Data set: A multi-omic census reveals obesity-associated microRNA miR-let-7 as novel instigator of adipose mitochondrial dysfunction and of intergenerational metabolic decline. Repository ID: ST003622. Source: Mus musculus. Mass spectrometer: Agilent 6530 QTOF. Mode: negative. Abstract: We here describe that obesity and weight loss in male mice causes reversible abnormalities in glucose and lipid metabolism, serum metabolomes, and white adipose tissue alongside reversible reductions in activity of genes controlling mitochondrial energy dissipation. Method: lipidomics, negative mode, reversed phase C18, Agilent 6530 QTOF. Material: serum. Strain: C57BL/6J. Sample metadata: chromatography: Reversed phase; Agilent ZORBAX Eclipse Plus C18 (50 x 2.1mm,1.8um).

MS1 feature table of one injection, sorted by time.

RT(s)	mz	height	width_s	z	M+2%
618	202.033	1.5e3	2	-	-
618	892.831	1.4e3	8	1	-
618	101.000	2.1e3	13	-	-
618	1037.008	1.6e3	61	-	-
618	390.004	1.5e3	19	-	-
618	150.999	1.4e3	58	-	-
619	487.305	1.3e3	9	-	-
619	297.086	1.3e3	4	-	-
619	146.970	1.2e3	45	-	-
619	949.000	1.1e3	12	-	-
619	102.934	1.1e3	7	-	-
619	581.024	1.2e3	11	-	-
619	381.165	1.2e3	5	-	-
620	238.994	1.3e3	3	-	-
620	233.031	1.2e3	29	-	-
620	918.849	1.1e3	8	1	-
620	499.034	1.7e3	34	-	-
620	299.142	1.5e3	7	-	-
620	379.083	1.4e3	5	-	-
620	635.029	1.1e3	8	-	-
620	128.034	1.1e3	12	-	-
621	225.017	1.7e3	2	-	-
621	155.028	1.5e3	3	-	-
621	142.116	1.3e3	4	-	-
621	613.004	2.4e3	208	-	-
621	341.112	1.9e3	10	-	-
621	421.158	1.6e3	27	-	-
621	605.003	1.5e3	31	-	-
621	663.015	1.1e3	23	-	-
622	282.250	1.4e3	22	-	-
622	381.227	1.1e3	25	-	-
622	101.018	1.6e3	5	-	-
622	531.006	1.6e3	7	-	-
622	401.137	1.3e3	18	-	-
623	961.031	1.1e3	10	-	-
623	307.995	1.1e3	4	-	-
623	220.998	1.7e3	15	-	-
623	282.974	1.4e3	46	-	-
623	138.019	1.1e3	7	-	-
624	403.119	1.5e3	19	-	-
624	155.003	2.7e3	3	-	-
624	301.009	1.5e3	27	-	-
624	181.069	1.1e3	5	-	-
625	520.967	1.9e3	5	-	-
625	139.006	1.2e3	30	-	-
625	441.250	1.1e3	29	-	-
626	529.018	1.2e3	9	-	-
626	375.174	1.3e3	5	-	-
627	233.028	1.3e3	17	-	-
627	159.111	1.2e3	6	-	-
627	308.000	1.2e3	7	-	-
627	381.218	1.1e3	4	-	-
627	531.001	1.8e3	16	-	-
628	274.962	1.2e3	42	-	-
628	859.011	1.2e3	22	-	-
628	269.245	1.1e3	5	-	-
628	337.228	1.5e3	5	-	-
628	390.004	1.4e3	3	-	-
628	792.853	1.1e3	10	-	-
629	198.975	1.7e3	38	-	-
629	375.179	1.2e3	8	-	-
629	906.850	1.3e3	10	-	-
629	693.019	1.2e3	9	-	-
629	949.003	1.1e3	7	-	-
630	449.003	2.0e3	13	-	-
630	155.028	1.7e3	10	-	-
630	745.018	1.1e3	4	-	-
630	284.266	1.2e3	36	-	-
631	195.081	1.2e3	6	-	-
631	493.017	1.1e3	3	-	-
631	155.000	2.8e3	8	-	-
631	423.134	1.6e3	8	-	-
631	238.997	1.4e3	12	-	-
631	635.024	1.3e3	7	-	-
631	663.022	1.2e3	15	-	-
631	611.017	1.2e3	5	-	-
631	958.967	1.1e3	12	-	-
631	465.017	1.1e3	5	-	-
632	219.005	1.6e3	21	-	-
632	375.176	1.4e3	7	-	-
632	142.115	1.3e3	4	-	-
633	335.034	2.3e3	136	-	-
633	159.076	2.3e3	13	-	-
633	308.004	1.4e3	3	-	-
633	225.996	1.2e3	23	-	-
633	225.022	1.9e3	13	-	-
633	520.967	1.8e3	27	-	-
633	282.973	1.3e3	5	-	-
634	100.998	2.0e3	5	-	-
634	359.000	2.0e3	5	-	-
634	421.155	1.6e3	12	-	-
634	1079.975	1.3e3	35	-	-
634	181.068	1.2e3	7	-	-
634	385.003	1.1e3	7	-	-
634	182.987	1.2e3	8	-	-
635	949.005	1.2e3	5	-	-
635	101.001	2.4e3	14	-	-
635	309.176	2.2e3	4	-	-
635	299.143	1.8e3	8	-	-
635	396.985	1.1e3	18	-	-
